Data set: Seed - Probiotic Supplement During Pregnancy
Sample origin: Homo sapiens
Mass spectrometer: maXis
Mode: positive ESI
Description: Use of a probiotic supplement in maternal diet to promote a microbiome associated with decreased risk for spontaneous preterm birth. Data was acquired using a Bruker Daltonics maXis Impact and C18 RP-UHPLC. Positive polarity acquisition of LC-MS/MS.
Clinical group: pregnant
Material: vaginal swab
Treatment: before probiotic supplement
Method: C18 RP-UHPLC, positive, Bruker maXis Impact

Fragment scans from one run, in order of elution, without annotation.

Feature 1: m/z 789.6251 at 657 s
789.625 100

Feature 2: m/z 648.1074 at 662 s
119.952 2
191.002 1
337.100 2
621.407 1
648.106 100

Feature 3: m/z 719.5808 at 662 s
117.959 1
719.582 100

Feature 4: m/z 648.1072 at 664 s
115.963 1
117.960 2
175.126 1
389.245 1
447.291 1
648.108 100

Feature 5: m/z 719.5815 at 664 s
117.961 1
184.069 1
299.068 1
717.521 1
717.577 1
719.582 100

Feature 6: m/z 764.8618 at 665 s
184.064 10
309.277 10
764.858 100

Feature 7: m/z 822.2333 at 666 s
764.525 17
819.498 7
822.232 100

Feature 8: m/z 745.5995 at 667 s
108.083 2
184.071 2
505.334 1
709.381 1
745.598 100

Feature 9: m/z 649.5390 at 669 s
337.104 1
647.463 1
649.539 100

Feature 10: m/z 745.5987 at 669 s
184.072 1
709.381 2
710.379 1
745.598 100

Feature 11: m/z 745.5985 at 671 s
709.385 3
745.598 100

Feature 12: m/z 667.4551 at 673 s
107.964 4
648.439 7
667.452 100

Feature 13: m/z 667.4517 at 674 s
648.442 5
665.947 8
667.454 100

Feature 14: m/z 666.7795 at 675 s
117.960 13
311.293 15
663.480 16
666.782 100

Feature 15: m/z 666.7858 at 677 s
663.458 17
664.473 15
666.782 100

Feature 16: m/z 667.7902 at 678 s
135.000 1
665.957 2
666.205 1
667.790 100

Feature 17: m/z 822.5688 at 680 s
764.202 3
764.529 4
764.866 3
822.570 100

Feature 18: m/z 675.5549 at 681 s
365.139 4
672.440 11
675.556 100

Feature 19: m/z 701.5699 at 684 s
129.988 1
158.964 1
226.950 2
355.064 1
658.961 1
668.448 1
701.571 100

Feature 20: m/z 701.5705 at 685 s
158.961 1
226.955 1
337.099 1
429.085 1
667.453 1
701.571 100

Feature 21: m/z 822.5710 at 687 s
685.438 7
686.439 3
764.191 2
764.526 2
764.850 2
822.569 100

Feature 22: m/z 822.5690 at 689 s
90.975 3
226.951 2
685.439 8
686.450 5
761.047 2
764.195 2
764.512 2
822.569 100

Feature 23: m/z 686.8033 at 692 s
226.949 3
667.457 13
668.113 6
668.450 5
686.803 100

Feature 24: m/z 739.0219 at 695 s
158.962 7
226.951 11
687.133 7
687.473 5
739.020 100

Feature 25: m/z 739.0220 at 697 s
80.947 5
129.984 6
200.949 4
216.922 7
226.948 9
686.788 4
687.141 5
737.499 5
739.022 100

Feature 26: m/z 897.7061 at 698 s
129.985 1
158.961 1
216.921 1
226.950 1
897.702 100

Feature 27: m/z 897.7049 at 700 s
158.963 1
226.950 1
897.704 100

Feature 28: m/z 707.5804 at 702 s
129.985 5
135.003 3
686.803 28
687.135 31
687.471 26
687.812 15
688.135 3
705.477 3
705.816 6
707.580 100

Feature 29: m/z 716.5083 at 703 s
158.963 6
226.950 11
686.801 5
687.129 7
687.469 4
716.506 100

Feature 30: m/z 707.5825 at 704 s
90.975 5
129.983 5
158.963 5
200.946 7
216.920 6
226.951 12
686.801 50
687.137 73
687.471 47
687.809 12
688.133 9
705.481 13
705.806 10
707.583 100
